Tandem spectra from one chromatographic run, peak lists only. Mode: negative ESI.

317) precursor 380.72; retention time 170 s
<m_z>126.91 380.71</m_z>
<int>999 149</int>

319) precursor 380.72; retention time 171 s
<m_z>126.91 380.71</m_z>
<int>999 163</int>

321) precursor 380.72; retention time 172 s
<m_z>126.91 380.71</m_z>
<int>999 146</int>

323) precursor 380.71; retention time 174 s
<m_z>126.90 380.72</m_z>
<int>999 129</int>

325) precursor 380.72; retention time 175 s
<m_z>126.91 380.71</m_z>
<int>999 167</int>

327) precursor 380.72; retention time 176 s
<m_z>126.91 380.71</m_z>
<int>999 129</int>

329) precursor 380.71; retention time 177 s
<m_z>126.91 380.71</m_z>
<int>999 142</int>

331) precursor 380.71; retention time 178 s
<m_z>126.91 380.71</m_z>
<int>999 135</int>

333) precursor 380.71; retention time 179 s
<m_z>126.91 380.71</m_z>
<int>999 171</int>

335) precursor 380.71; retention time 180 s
<m_z>126.90 380.72</m_z>
<int>999 150</int>

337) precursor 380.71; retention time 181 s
<m_z>126.91 380.71</m_z>
<int>999 129</int>

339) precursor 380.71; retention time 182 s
<m_z>126.91 380.71</m_z>
<int>999 200</int>

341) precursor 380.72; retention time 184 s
<m_z>126.90 380.71</m_z>
<int>999 139</int>

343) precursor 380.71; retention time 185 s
<m_z>126.91 380.71</m_z>
<int>999 155</int>

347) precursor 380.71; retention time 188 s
<m_z>126.90 380.71</m_z>
<int>999 139</int>

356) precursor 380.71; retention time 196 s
<m_z>126.91 380.71</m_z>
<int>999 135</int>

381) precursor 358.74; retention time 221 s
<m_z>358.74</m_z>
<int>999</int>

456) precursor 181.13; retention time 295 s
<m_z>100.97</m_z>
<int>999</int>

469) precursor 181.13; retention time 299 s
<m_z>118.95</m_z>
<int>999</int>

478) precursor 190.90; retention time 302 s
<m_z>126.91</m_z>
<int>999</int>

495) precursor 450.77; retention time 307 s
<m_z>126.91</m_z>
<int>999</int>

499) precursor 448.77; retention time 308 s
<m_z>335.10 394.85</m_z>
<int>924 999</int>

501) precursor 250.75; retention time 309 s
<m_z>126.91 188.94</m_z>
<int>999 924</int>

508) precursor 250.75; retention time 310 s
<m_z>162.96 188.94</m_z>
<int>999 439</int>

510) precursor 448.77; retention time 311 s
<m_z>295.90 325.06</m_z>
<int>950 999</int>

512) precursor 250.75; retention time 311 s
<m_z>188.94 206.95</m_z>
<int>554 999</int>

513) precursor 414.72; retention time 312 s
<m_z>158.95 248.76 250.75 252.75 254.75</m_z>
<int>31 43 547 999 134</int>

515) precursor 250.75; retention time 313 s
<m_z>188.94</m_z>
<int>999</int>

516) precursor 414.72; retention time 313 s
<m_z>158.95 204.90 250.75 252.75 254.75</m_z>
<int>57 32 490 999 103</int>

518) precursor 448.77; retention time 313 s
<m_z>126.90</m_z>
<int>999</int>

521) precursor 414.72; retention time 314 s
<m_z>158.95 250.75 252.75 254.75</m_z>
<int>44 502 999 99</int>

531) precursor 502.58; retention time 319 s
<m_z>126.91 250.76 342.74 344.74 421.66 423.66 425.66 502.58</m_z>
<int>266 147 252 164 630 999 391 237</int>

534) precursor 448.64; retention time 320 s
<m_z>193.05</m_z>
<int>999</int>

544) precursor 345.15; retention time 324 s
<m_z>214.94 227.09 239.08 257.09 259.10 271.11 298.10 313.12 330.12</m_z>
<int>377 999 489 377 438 540 387 377 428</int>

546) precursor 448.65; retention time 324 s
<m_z>126.91</m_z>
<int>999</int>

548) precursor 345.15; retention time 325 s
<m_z>227.08 239.08 254.11 267.01 298.10 330.12</m_z>
<int>703 999 520 676 619 619</int>

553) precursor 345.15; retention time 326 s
<m_z>227.09 239.08 240.08 257.09 259.11 271.11 313.12</m_z>
<int>215 999 191 325 186 229 535</int>

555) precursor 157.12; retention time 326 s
<m_z>116.95</m_z>
<int>999</int>

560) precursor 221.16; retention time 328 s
<m_z>220.15 221.16</m_z>
<int>715 999</int>

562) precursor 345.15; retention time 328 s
<m_z>188.94 227.08 227.08 239.08 256.92 257.10 271.11 281.09 313.12</m_z>
<int>247 295 322 999 252 274 800 215 424</int>

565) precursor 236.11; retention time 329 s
<m_z>177.09 192.11</m_z>
<int>749 999</int>

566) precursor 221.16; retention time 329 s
<m_z>126.90 221.16</m_z>
<int>520 999</int>

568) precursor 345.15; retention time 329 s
<m_z>134.06 227.08 239.08 256.08 257.10 258.09 281.10 313.12 330.12</m_z>
<int>164 154 999 198 380 212 185 229 291</int>

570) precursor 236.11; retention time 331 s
<m_z>177.09 192.12</m_z>
<int>999 910</int>

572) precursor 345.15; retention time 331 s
<m_z>126.91 257.09 259.11 313.12</m_z>
<int>493 558 999 493</int>

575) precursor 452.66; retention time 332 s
<m_z>150.06</m_z>
<int>999</int>

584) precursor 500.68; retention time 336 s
<m_z>126.90</m_z>
<int>999</int>

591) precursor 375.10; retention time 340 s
<m_z>164.07 214.08 287.05 301.07 375.10</m_z>
<int>999 691 764 646 573</int>

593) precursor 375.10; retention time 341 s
<m_z>149.05</m_z>
<int>999</int>

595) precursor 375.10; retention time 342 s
<m_z>126.90 149.05 301.07</m_z>
<int>786 606 999</int>

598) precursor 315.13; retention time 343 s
<m_z>220.15 226.07 241.10 242.11</m_z>
<int>711 864 807 999</int>

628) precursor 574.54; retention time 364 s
<m_z>126.91</m_z>
<int>999</int>

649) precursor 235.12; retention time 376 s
<m_z>177.09 207.14 218.09 235.12 235.14</m_z>
<int>889 406 505 999 472</int>

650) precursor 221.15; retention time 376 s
<m_z>221.16</m_z>
<int>999</int>

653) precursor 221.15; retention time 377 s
<m_z>221.16</m_z>
<int>999</int>

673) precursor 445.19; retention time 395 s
<m_z>366.17</m_z>
<int>999</int>

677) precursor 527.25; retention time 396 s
<m_z>126.91 527.25</m_z>
<int>192 999</int>

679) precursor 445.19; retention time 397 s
<m_z>307.19</m_z>
<int>999</int>

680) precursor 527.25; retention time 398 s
<m_z>126.91 527.25</m_z>
<int>167 999</int>

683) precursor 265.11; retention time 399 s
<m_z>116.93 171.95 265.15</m_z>
<int>348 245 999</int>

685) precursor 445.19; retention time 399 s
<m_z>126.91</m_z>
<int>999</int>

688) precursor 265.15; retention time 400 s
<m_z>265.15</m_z>
<int>999</int>

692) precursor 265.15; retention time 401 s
<m_z>220.83 221.15 265.15</m_z>
<int>103 106 999</int>

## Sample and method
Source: Asparagopsis taxiformis
MS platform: Bruker timsTOF
This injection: time: Fall; material: gametophyte thalli; sampling year: 2022; fractiontype: H'; temp: 26
Project: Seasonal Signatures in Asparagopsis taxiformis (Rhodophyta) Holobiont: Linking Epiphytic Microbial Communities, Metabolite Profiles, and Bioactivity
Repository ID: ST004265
